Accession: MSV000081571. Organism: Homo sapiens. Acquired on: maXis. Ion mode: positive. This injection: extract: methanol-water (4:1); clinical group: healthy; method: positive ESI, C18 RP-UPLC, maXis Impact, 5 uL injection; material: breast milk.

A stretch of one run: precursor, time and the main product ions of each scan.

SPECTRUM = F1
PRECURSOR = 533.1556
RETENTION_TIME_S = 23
182.032[15.3]
191.038[27.6]
200.044[23.6]
242.051[4.8]
254.056[4.3]
261.028[5.7]
263.061[19.7]
272.064[34.4]
279.040[6.8]
281.071[14.1]
321.049[14.0]
332.086[5.9]
344.086[11.2]
353.091[40.5]
362.097[100.0]
363.095[5.9]
381.068[3.5]

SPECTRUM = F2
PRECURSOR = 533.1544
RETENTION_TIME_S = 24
182.034[18.2]
191.038[45.6]
192.040[3.2]
200.043[24.8]
242.055[5.1]
261.029[9.3]
263.060[19.1]
272.065[49.4]
273.066[3.2]
279.038[10.4]
281.071[30.9]
321.048[14.7]
323.077[3.3]
332.085[4.9]
344.088[12.0]
345.086[3.3]
353.091[37.5]
354.094[6.2]
362.096[100.0]
363.065[3.4]
363.099[7.2]
381.072[6.1]

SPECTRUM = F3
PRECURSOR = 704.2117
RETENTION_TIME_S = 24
145.049[3.7]
163.060[12.1]
325.113[4.1]
353.092[4.7]
362.096[26.4]
365.105[100.0]
366.108[6.0]

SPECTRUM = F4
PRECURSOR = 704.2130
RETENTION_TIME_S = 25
145.050[4.5]
163.060[13.2]
325.112[3.6]
353.091[4.6]
362.097[25.0]
365.105[100.0]
366.109[6.8]

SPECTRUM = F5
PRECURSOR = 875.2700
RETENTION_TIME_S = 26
353.091[4.1]
362.097[100.0]
363.100[6.9]
533.154[11.0]
533.662[5.0]

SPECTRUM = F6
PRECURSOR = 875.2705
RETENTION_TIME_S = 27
353.092[3.5]
362.097[100.0]
363.099[6.2]
533.155[10.4]
533.658[4.8]

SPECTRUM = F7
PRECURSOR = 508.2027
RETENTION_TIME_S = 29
120.081[100.0]
121.084[7.0]
127.037[3.2]
131.049[5.6]
145.049[4.1]
149.061[6.5]
163.060[6.2]
166.086[64.9]
167.087[7.4]
264.066[3.5]
365.108[11.5]

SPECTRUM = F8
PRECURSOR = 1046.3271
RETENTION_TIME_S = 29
163.063[3.8]
325.112[6.2]
343.125[3.6]
362.097[100.0]
363.100[7.7]
365.106[19.3]
533.154[40.5]
533.658[16.8]
534.158[8.2]

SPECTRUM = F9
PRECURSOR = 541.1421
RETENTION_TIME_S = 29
91.040[11.8]
127.041[13.2]
145.044[17.4]
163.064[12.5]
186.968[8.9]
190.018[10.7]
198.023[7.2]
234.991[15.8]
258.989[12.2]
277.001[100.0]
278.004[15.2]
280.051[24.4]
288.999[9.9]
295.010[18.9]
299.003[12.4]
301.008[12.9]
319.014[7.7]
337.024[28.4]
379.035[35.0]
397.047[60.6]
456.056[9.8]
457.064[7.3]

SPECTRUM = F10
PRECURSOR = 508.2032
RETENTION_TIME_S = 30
120.081[100.0]
121.085[13.6]
131.050[5.9]
149.063[3.3]
150.069[3.2]
166.086[55.9]
167.091[6.4]
365.103[11.1]

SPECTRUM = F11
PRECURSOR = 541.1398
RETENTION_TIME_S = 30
127.040[13.4]
145.048[11.6]
163.059[15.5]
174.971[19.2]
186.968[10.3]
198.971[8.5]
216.982[16.1]
228.980[9.4]
234.991[17.8]
277.000[100.0]
278.000[13.8]
278.999[9.3]
280.053[17.8]
289.003[13.5]
295.015[42.7]
319.007[15.2]
337.020[27.9]
361.086[8.7]
379.034[24.4]
397.041[38.1]
398.041[9.3]
401.031[8.8]

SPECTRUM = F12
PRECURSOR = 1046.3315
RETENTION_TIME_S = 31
163.060[4.5]
325.112[4.2]
343.124[4.9]
362.097[100.0]
363.097[5.9]
365.107[11.5]
533.154[37.1]
533.656[14.0]
534.156[4.9]

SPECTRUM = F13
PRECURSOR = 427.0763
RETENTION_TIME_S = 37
126.056[8.2]
159.004[10.2]
161.028[7.0]
170.998[12.4]
182.028[13.3]
191.030[6.7]
195.012[9.7]
198.015[9.1]
201.006[20.9]
216.009[6.8]
219.019[27.6]
237.026[6.1]
237.046[7.5]
242.047[6.9]
255.042[6.3]
261.026[85.0]
272.073[8.3]
279.040[100.0]
280.044[10.1]
297.057[5.6]
362.106[6.4]
365.124[5.9]

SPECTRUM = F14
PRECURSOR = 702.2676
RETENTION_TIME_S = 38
127.038[3.8]
145.049[14.9]
163.060[35.7]
263.060[3.8]
272.067[9.8]
281.070[9.7]
325.112[11.8]
343.125[3.9]
353.092[16.3]
362.096[100.0]
363.101[8.1]
365.106[13.9]

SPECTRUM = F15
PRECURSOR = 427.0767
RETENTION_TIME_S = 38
153.040[7.1]
158.994[8.9]
161.009[13.6]
171.001[10.1]
177.009[7.8]
182.030[7.3]
185.024[12.1]
191.046[9.9]
193.036[11.0]
195.023[22.6]
200.044[12.7]
201.012[18.2]
203.043[7.2]
207.015[10.7]
213.011[10.9]
219.017[20.6]
237.028[15.4]
261.031[95.2]
262.032[12.8]
279.039[100.0]
297.061[9.5]
365.109[20.4]

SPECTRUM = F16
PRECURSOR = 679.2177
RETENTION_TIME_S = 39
337.106[16.2]
362.095[3.7]
365.106[100.0]
366.108[15.9]
367.108[5.9]

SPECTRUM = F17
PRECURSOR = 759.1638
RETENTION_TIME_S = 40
261.029[13.8]
279.037[93.4]
297.048[9.0]
321.049[73.8]
322.054[24.7]
329.050[9.7]
393.066[16.4]
397.049[11.4]
416.041[8.4]
417.044[31.3]
419.051[8.5]
435.057[47.8]
436.065[10.6]
437.064[14.6]
447.123[7.8]
483.101[100.0]
484.100[22.4]
543.128[14.5]
555.591[8.3]
573.120[8.0]
603.144[69.1]
604.147[25.3]

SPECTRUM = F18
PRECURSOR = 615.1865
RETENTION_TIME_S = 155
301.071[14.2]
337.105[100.0]
338.107[15.8]

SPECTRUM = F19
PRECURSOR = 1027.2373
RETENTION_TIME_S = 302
110.069[13.0]
115.087[12.8]
129.102[12.7]
149.076[13.2]
169.134[20.6]
171.148[34.7]
183.148[17.1]
197.125[13.4]
198.121[13.1]
199.144[41.1]
200.144[15.5]
209.088[12.1]
211.144[38.2]
226.119[100.0]
226.158[24.6]
252.107[15.1]
310.213[15.7]
323.168[27.8]
354.172[30.9]
429.242[12.4]
436.256[12.6]
624.376[16.6]

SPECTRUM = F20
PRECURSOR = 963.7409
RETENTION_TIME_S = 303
169.132[19.9]
171.150[19.8]
183.149[35.7]
197.126[15.6]
198.124[18.7]
199.144[23.1]
211.143[29.7]
217.130[15.6]
226.118[100.0]
226.155[12.8]
227.116[14.4]
309.152[15.9]
312.229[12.5]
323.163[15.1]
354.180[16.1]
470.246[14.0]
508.345[12.6]
534.311[13.0]
573.340[11.2]
598.309[11.9]
624.371[16.3]
697.369[17.5]

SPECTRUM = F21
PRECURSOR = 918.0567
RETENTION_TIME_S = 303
110.072[24.8]
183.148[50.6]
197.129[31.6]
211.145[74.5]
217.132[24.1]
226.117[100.0]
228.132[21.3]
240.099[18.3]
282.178[21.9]
323.172[37.9]
325.192[20.2]
354.175[33.4]
436.257[19.3]
448.232[21.7]
453.242[22.4]
507.224[18.5]
511.290[40.3]
624.366[47.8]
626.883[18.5]
640.372[29.4]
640.877[24.3]
812.432[17.3]

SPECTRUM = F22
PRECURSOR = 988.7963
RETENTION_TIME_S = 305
110.070[20.9]
129.102[19.8]
183.149[46.7]
198.125[20.0]
211.144[40.9]
226.118[100.0]
309.153[20.5]
323.173[34.5]
327.166[22.6]
339.204[17.0]
354.177[26.9]
436.258[30.7]
453.244[20.2]
511.291[16.2]
533.309[17.4]
598.304[16.0]
624.373[21.7]
640.378[26.7]
640.881[25.5]
641.381[16.6]
753.441[19.4]
862.474[17.8]

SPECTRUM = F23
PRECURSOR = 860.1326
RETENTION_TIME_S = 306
169.133[14.7]
181.093[19.6]
183.150[64.7]
198.124[27.3]
211.144[39.7]
212.147[15.6]
217.136[19.7]
226.118[100.0]
226.153[24.5]
282.181[15.4]
323.175[50.1]
325.186[15.9]
327.160[14.3]
354.178[22.5]
372.146[14.6]
436.256[14.9]
448.235[15.5]
507.222[17.7]
598.298[15.4]
624.369[17.6]
707.033[14.5]
847.459[14.2]

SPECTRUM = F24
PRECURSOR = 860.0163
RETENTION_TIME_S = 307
110.073[24.4]
115.086[31.8]
129.099[22.3]
183.148[65.2]
197.127[27.8]
198.123[25.2]
211.142[51.8]
217.133[39.0]
226.117[100.0]
226.156[25.2]
242.147[25.6]
245.128[31.3]
282.182[22.1]
325.182[24.2]
339.211[27.4]
354.186[31.8]
436.255[23.1]
507.226[31.3]
511.287[22.9]
640.352[27.1]
697.363[25.2]
777.761[28.7]

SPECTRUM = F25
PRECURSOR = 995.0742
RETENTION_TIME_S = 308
169.134[18.0]
183.147[34.0]
198.122[13.7]
211.142[27.4]
226.119[100.0]
226.152[16.8]
243.107[13.8]
257.120[13.2]
260.108[15.6]
268.131[12.4]
323.170[22.4]
327.165[23.6]
354.180[19.9]
374.234[11.3]
426.234[12.6]
436.250[22.6]
549.303[11.5]
566.326[14.4]
624.378[14.1]
640.391[12.8]
847.475[11.3]
955.778[18.8]

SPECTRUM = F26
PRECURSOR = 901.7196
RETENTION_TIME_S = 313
110.069[17.9]
115.087[17.3]
155.118[31.2]
169.131[18.0]
183.150[47.7]
197.126[36.0]
203.123[28.0]
211.144[58.2]
226.118[100.0]
226.152[23.8]
231.119[17.4]
323.170[24.9]
327.169[26.8]
354.175[41.0]
397.222[17.1]
453.247[18.2]
493.279[17.1]
511.292[19.6]
598.302[21.2]
624.371[35.0]
625.374[16.4]
812.439[22.2]

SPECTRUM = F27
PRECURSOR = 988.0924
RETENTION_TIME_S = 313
86.099[16.6]
115.087[12.8]
183.148[24.4]
198.123[19.3]
211.144[33.3]
217.134[15.3]
226.119[100.0]
305.159[13.3]
323.169[13.4]
339.204[22.4]
354.175[16.2]
420.233[13.6]
426.236[13.4]
436.258[25.1]
453.248[12.6]
470.248[13.3]
484.791[12.9]
507.220[14.6]
624.371[20.2]
640.385[15.1]
697.376[14.8]
712.412[13.8]

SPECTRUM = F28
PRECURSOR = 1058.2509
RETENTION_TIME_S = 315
155.117[31.4]
169.134[17.2]
183.150[30.4]
197.127[26.5]
198.122[14.1]
203.120[21.9]
205.117[14.0]
211.144[30.1]
226.119[100.0]
227.122[31.4]
231.113[18.6]
260.107[20.8]
261.134[16.6]
268.162[13.8]
310.208[13.8]
323.170[17.7]
354.178[20.7]
436.255[17.8]
507.231[14.3]
534.315[13.7]
550.341[22.2]
862.490[13.7]

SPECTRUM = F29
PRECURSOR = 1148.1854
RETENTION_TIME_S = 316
115.086[18.5]
155.116[25.0]
183.149[60.7]
203.120[43.9]
211.144[46.4]
226.119[100.0]
231.117[28.9]
309.159[20.9]
323.172[23.7]
327.166[25.3]
328.168[18.5]
339.199[25.2]
354.178[18.7]
452.290[19.0]
453.246[22.4]
470.243[20.0]
511.283[26.1]
598.297[36.1]
624.368[27.1]
862.471[26.6]
1059.607[25.4]
1143.637[26.8]

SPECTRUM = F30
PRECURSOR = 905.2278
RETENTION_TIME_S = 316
101.070[16.4]
110.072[23.6]
115.088[16.6]
155.117[32.4]
169.134[16.3]
183.149[45.4]
198.122[21.8]
203.121[23.4]
205.117[16.8]
211.144[18.1]
212.138[13.9]
226.119[100.0]
226.153[15.2]
242.181[14.3]
305.160[24.9]
323.170[20.0]
327.170[14.1]
339.205[25.3]
354.176[17.4]
453.246[19.8]
598.306[16.1]
697.365[17.0]

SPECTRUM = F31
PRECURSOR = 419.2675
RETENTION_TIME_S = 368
151.976[3.7]
167.021[4.8]
188.964[4.4]
211.099[11.0]
229.110[12.4]
230.112[5.5]
247.124[34.3]
248.122[8.7]
265.132[100.0]
266.132[17.3]
267.124[3.9]
273.969[5.1]
280.918[4.3]
283.145[7.9]
321.089[4.0]
337.087[4.2]
341.063[4.5]
349.826[4.2]
383.251[4.6]
395.048[6.8]
401.255[5.3]
419.269[3.9]

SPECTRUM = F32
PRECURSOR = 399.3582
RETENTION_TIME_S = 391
133.974[4.9]
143.012[5.2]
196.996[5.9]
199.077[6.8]
207.984[6.3]
215.020[4.7]
222.933[5.3]
234.975[6.0]
237.972[5.6]
246.925[4.6]
269.956[5.0]
275.164[4.9]
296.296[100.0]
297.298[21.5]
298.071[6.3]
298.153[6.9]
298.306[4.8]
307.182[4.9]
311.029[5.1]
348.854[5.6]
353.193[5.1]
387.979[5.2]

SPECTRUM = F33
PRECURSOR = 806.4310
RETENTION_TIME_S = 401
96.046[6.3]
122.062[12.5]
152.069[19.1]
154.077[5.5]
188.095[5.9]
211.147[7.1]
220.038[5.7]
294.071[7.5]
341.306[100.0]
342.306[17.6]
369.161[4.8]
542.331[20.4]
543.329[9.9]
560.332[62.6]
561.336[27.6]
572.362[5.9]
590.338[8.2]
591.343[8.1]
608.345[8.7]
621.480[7.8]
788.414[9.9]
806.438[8.1]

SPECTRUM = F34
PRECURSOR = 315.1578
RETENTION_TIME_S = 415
105.030[5.3]
109.099[6.7]
112.985[3.8]
116.972[3.6]
126.983[3.4]
149.010[3.3]
149.057[14.8]
189.104[3.5]
214.097[3.4]
218.115[3.4]
239.133[16.0]
255.104[7.8]
257.138[11.5]
269.086[3.3]
271.092[4.6]
275.156[100.0]
276.159[9.5]
291.128[3.8]
292.126[3.8]
293.164[45.4]
294.167[8.7]
313.166[3.5]

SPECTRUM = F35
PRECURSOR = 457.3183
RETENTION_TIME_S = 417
239.129[12.6]
257.143[21.2]
275.152[100.0]
276.156[9.8]
277.181[6.5]
293.163[49.3]
294.168[7.7]
311.173[7.4]

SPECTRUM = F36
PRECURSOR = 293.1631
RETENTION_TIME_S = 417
144.013[3.7]
230.157[3.3]
239.134[20.9]
240.140[5.8]
257.144[17.8]
275.151[100.0]
276.156[25.7]
277.202[4.3]
293.161[41.3]

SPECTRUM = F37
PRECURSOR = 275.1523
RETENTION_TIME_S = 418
110.975[1.8]
128.987[4.8]
136.039[2.4]
140.067[4.4]
149.022[1.9]
161.021[2.3]
220.815[1.7]
223.154[2.6]
232.138[1.8]
239.130[21.2]
240.140[5.7]
241.139[2.0]
256.264[2.4]
257.144[28.4]
258.146[3.4]
275.153[100.0]

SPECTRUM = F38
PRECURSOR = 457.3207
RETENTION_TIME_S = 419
239.133[6.2]
257.145[8.1]
258.146[6.3]
275.153[100.0]
275.287[3.5]
276.155[19.0]
277.184[5.7]
293.162[52.2]
294.167[8.2]
311.171[10.0]

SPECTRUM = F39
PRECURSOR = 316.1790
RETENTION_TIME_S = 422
98.987[7.7]
102.969[7.6]
105.033[12.0]
105.066[6.4]
146.975[8.1]
147.112[7.9]
149.062[28.1]
149.110[6.4]
165.010[7.4]
171.989[6.5]
179.059[8.9]
207.052[6.4]
209.118[6.2]
226.893[6.3]
228.947[7.2]
239.131[14.8]
257.144[23.1]
264.144[6.7]
275.153[100.0]
276.159[9.7]
293.162[44.2]
309.144[9.3]

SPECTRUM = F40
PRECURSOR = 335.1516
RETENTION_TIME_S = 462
95.084[13.8]
131.000[15.0]
139.002[9.1]
140.983[18.4]
149.060[14.3]
150.060[13.7]
153.991[13.6]
158.973[10.9]
158.997[10.7]
174.987[14.1]
184.986[10.3]
185.006[10.7]
189.005[14.3]
199.035[9.0]
213.008[11.1]
215.047[11.3]
245.103[9.6]
255.072[12.2]
281.099[13.6]
317.180[100.0]
318.182[26.3]
333.151[10.9]

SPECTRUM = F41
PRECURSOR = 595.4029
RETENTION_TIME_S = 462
200.010[5.5]
301.194[3.2]
317.178[82.3]
318.181[19.2]
321.170[3.3]
335.190[100.0]
336.191[19.8]

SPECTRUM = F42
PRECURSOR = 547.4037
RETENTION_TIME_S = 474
293.182[20.9]
294.181[5.0]
311.189[100.0]
312.191[12.4]
315.183[3.4]
329.201[83.8]
330.205[19.1]
331.219[7.4]

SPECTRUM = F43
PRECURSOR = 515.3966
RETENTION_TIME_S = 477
109.100[8.7]
112.029[9.7]
131.001[27.0]
167.020[25.3]
185.033[7.2]
223.049[51.2]
231.143[33.6]
232.150[6.9]
240.147[13.9]
241.064[6.8]
295.190[8.5]
313.207[19.7]
313.272[12.5]
331.215[100.0]
332.219[12.9]
349.224[7.5]
350.258[58.2]
350.758[13.6]
351.254[6.8]
352.260[7.0]
387.241[44.3]
405.256[12.9]

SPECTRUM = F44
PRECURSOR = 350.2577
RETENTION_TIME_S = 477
100.982[8.1]
112.027[17.5]
113.028[13.0]
121.033[7.7]
124.129[10.4]
130.998[22.4]
149.013[44.8]
154.003[7.7]
167.024[41.5]
175.015[7.7]
181.159[7.9]
203.022[13.4]
223.050[30.4]
239.244[12.2]
245.076[9.1]
295.195[38.0]
309.154[9.1]
313.210[28.9]
313.292[14.3]
314.201[7.9]
331.218[100.0]
332.211[13.8]

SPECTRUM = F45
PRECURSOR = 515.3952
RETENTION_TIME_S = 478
109.104[9.8]
123.139[6.7]
167.024[24.9]
173.081[6.2]
194.126[6.4]
223.048[62.0]
231.143[29.4]
231.253[6.4]
248.978[6.8]
295.195[10.4]
296.201[6.4]
313.201[14.5]
313.275[16.1]
331.218[64.4]
332.221[20.3]
349.228[8.8]
350.258[100.0]
350.759[25.2]
387.241[63.3]
388.253[18.0]
405.252[15.6]
406.256[13.0]

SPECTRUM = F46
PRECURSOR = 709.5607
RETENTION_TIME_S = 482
121.030[4.2]
184.075[45.0]
313.269[3.3]
349.215[3.9]
353.266[100.0]
354.273[22.9]
355.268[3.2]
363.266[3.1]
363.765[3.6]
372.233[3.2]
379.283[80.2]
380.289[15.8]

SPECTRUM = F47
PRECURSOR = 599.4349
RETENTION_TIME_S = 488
319.193[23.4]
320.197[9.3]
337.205[100.0]
338.209[22.2]
355.218[21.2]
356.224[3.7]

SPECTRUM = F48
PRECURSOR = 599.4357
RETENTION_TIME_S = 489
319.196[27.1]
320.202[5.5]
337.206[100.0]
338.210[20.8]
355.217[23.7]
356.220[3.7]

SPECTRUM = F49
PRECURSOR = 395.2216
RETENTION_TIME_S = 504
116.972[20.4]
140.985[16.2]
142.999[15.9]
148.970[16.5]
156.982[25.3]
157.013[16.6]
161.014[17.7]
167.038[20.5]
170.995[26.2]
171.030[15.7]
173.011[42.3]
174.990[100.0]
177.005[49.3]
184.071[16.1]
185.010[26.6]
189.005[75.8]
190.012[16.7]
191.004[33.9]
195.069[25.7]
203.021[34.2]
209.083[17.9]
215.058[22.6]

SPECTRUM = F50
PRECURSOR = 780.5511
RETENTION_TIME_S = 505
109.101[6.2]
146.983[52.0]
164.991[8.5]
184.073[100.0]
202.026[7.1]
239.234[11.9]
265.195[6.3]
337.104[6.3]
385.277[8.9]
386.281[6.7]
392.295[6.6]
524.319[6.6]
575.509[29.6]
576.506[16.5]
597.488[67.7]
598.486[19.6]
598.548[9.9]
598.589[8.1]
599.553[6.9]
721.481[37.6]
722.481[9.7]
780.547[66.2]

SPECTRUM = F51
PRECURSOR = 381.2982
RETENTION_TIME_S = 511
131.002[28.9]
140.985[17.1]
149.011[31.1]
153.020[16.5]
157.015[21.0]
161.009[15.6]
167.035[31.2]
170.993[40.9]
171.033[16.1]
172.990[33.5]
174.989[82.1]
176.987[20.8]
181.051[21.8]
185.009[52.3]
187.006[28.4]
189.006[100.0]
191.006[19.3]
199.026[38.7]
201.024[24.5]
203.021[43.5]
205.019[14.8]
253.072[21.6]

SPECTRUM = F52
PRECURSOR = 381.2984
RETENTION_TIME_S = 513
131.002[23.8]
140.983[17.7]
142.999[26.6]
145.013[15.8]
149.013[17.4]
153.021[34.2]
156.978[20.7]
157.016[26.4]
161.012[21.4]
167.037[17.7]
170.994[38.4]
171.032[18.0]
174.990[100.0]
181.052[17.6]
185.011[70.8]
187.006[22.9]
189.005[92.0]
199.027[40.3]
201.022[14.9]
203.022[45.6]
205.015[22.2]
213.043[19.4]

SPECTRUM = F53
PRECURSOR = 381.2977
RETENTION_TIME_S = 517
131.002[41.1]
140.986[20.9]
143.000[26.9]
156.981[30.9]
157.015[38.7]
161.011[20.7]
167.035[34.7]
170.994[55.5]
171.032[22.3]
174.990[52.4]
176.984[19.5]
177.019[21.6]
185.012[90.6]
187.010[17.8]
189.006[100.0]
191.001[38.8]
199.027[44.5]
201.020[18.2]
203.021[63.5]
205.018[17.8]
213.042[30.2]
381.299[18.7]

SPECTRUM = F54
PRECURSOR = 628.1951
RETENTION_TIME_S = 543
223.065[26.6]
225.043[22.8]
226.045[12.2]
266.996[20.0]
281.048[11.3]
285.009[26.5]
286.033[7.3]
297.085[14.5]
299.059[29.6]
301.068[7.0]
303.021[11.6]
355.072[100.0]
356.072[46.6]
357.076[19.5]
358.077[8.8]
359.030[23.7]
360.033[13.9]
361.036[10.2]
371.108[9.9]
373.094[8.8]
429.084[9.8]
430.094[10.2]

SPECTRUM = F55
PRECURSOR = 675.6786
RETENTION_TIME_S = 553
111.083[4.1]
111.118[3.7]
114.093[4.0]
125.095[4.4]
128.107[6.5]
142.125[5.0]
149.135[5.1]
156.140[3.8]
163.149[5.0]
184.074[78.7]
198.185[4.6]
212.202[8.1]
219.213[3.8]
268.264[6.1]
282.277[4.6]
303.305[21.3]
304.309[5.9]
321.315[31.1]
322.315[4.7]
338.342[100.0]
339.347[29.5]
340.344[4.2]

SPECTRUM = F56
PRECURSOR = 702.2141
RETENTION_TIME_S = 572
167.056[23.7]
184.072[72.4]
223.063[81.2]
225.048[25.3]
279.266[16.8]
281.052[13.5]
285.013[19.0]
299.062[63.9]
300.063[18.9]
301.058[13.4]
339.292[29.4]
341.020[12.5]
355.070[100.0]
356.072[51.7]
357.069[14.3]
359.031[71.0]
360.032[15.3]
361.032[15.0]
364.267[15.7]
371.100[32.8]
373.082[13.4]
429.089[30.0]

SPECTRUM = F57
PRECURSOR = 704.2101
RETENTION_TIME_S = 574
135.118[18.9]
184.073[100.0]
223.062[29.0]
266.997[17.2]
279.267[13.1]
285.012[20.7]
297.082[18.2]
299.062[50.1]
300.063[19.8]
303.015[13.5]
339.290[87.1]
340.298[25.2]
341.025[17.6]
342.022[12.2]
355.072[96.1]
356.068[32.8]
357.065[15.8]
359.028[43.8]
371.100[19.8]
373.091[11.7]
429.089[14.0]
430.082[13.8]

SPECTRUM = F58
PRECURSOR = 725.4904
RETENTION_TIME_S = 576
175.133[24.0]
179.184[14.8]
184.072[26.0]
190.113[15.4]
203.134[15.3]
233.172[23.5]
263.236[17.5]
337.270[31.6]
339.285[23.1]
365.106[24.2]
390.276[15.4]
399.237[20.1]
417.246[100.0]
418.261[15.0]
475.283[44.2]
533.331[39.0]
534.346[15.0]
592.375[28.4]
649.411[44.4]
650.414[19.2]
707.459[26.1]
708.449[18.6]

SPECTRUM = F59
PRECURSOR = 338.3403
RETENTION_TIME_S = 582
107.049[57.8]
111.077[67.4]
116.121[76.3]
157.020[57.0]
185.072[60.7]
185.186[91.8]
186.183[71.1]
200.210[65.2]
200.856[85.2]
209.881[58.5]
291.929[72.6]
312.849[78.5]
338.344[100.0]

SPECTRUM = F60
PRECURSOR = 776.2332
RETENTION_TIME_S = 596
167.055[9.1]
223.062[40.4]
225.043[18.1]
239.097[8.7]
281.050[19.0]
285.017[18.4]
297.080[8.8]
299.063[58.9]
300.062[10.1]
303.025[9.4]
341.023[8.7]
355.070[100.0]
356.071[34.8]
357.073[16.2]
359.028[46.7]
360.029[11.9]
361.023[10.8]
371.106[24.5]
372.104[12.1]
373.086[18.4]
429.089[25.7]
430.090[14.9]

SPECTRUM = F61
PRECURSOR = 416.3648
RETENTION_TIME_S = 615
122.072[4.4]
123.080[5.7]
124.087[3.2]
150.066[31.6]
151.075[100.0]
152.080[27.5]
164.082[3.3]
173.099[3.2]
177.090[8.4]
191.108[23.3]
192.108[3.8]
201.125[3.3]
205.121[4.7]
416.366[26.3]

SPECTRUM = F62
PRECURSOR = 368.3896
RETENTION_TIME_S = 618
79.053[6.5]
88.078[7.7]
116.109[5.8]
138.065[5.3]
184.093[5.7]
203.145[6.6]
215.981[5.1]
236.118[5.5]
264.265[4.9]
339.342[4.6]
348.241[4.5]
368.387[100.0]

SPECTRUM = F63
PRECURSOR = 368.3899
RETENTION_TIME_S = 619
88.074[6.3]
102.097[5.6]
116.110[17.1]
126.137[6.5]
158.154[4.9]
165.065[4.1]
188.147[4.3]
228.230[4.3]
253.029[4.4]
259.089[4.7]
368.387[100.0]

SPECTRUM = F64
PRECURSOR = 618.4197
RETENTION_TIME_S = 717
89.061[46.5]
135.077[42.2]
229.964[45.2]
247.207[61.7]
291.234[67.4]
393.970[33.9]
413.978[75.2]
475.983[40.0]
540.003[100.0]
573.371[41.7]
618.425[97.8]

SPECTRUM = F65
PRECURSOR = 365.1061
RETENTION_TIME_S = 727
124.998[7.1]
134.105[4.2]
174.990[4.9]
184.075[9.9]
200.859[5.6]
203.051[4.7]
215.123[4.5]
216.872[3.8]
218.868[5.6]
219.874[4.6]
223.016[3.9]
236.876[3.9]
253.053[4.3]
256.869[3.9]
265.100[5.5]
269.103[4.2]
272.878[4.4]
295.122[4.3]
305.093[8.4]
306.094[3.9]
347.087[6.1]
365.105[100.0]
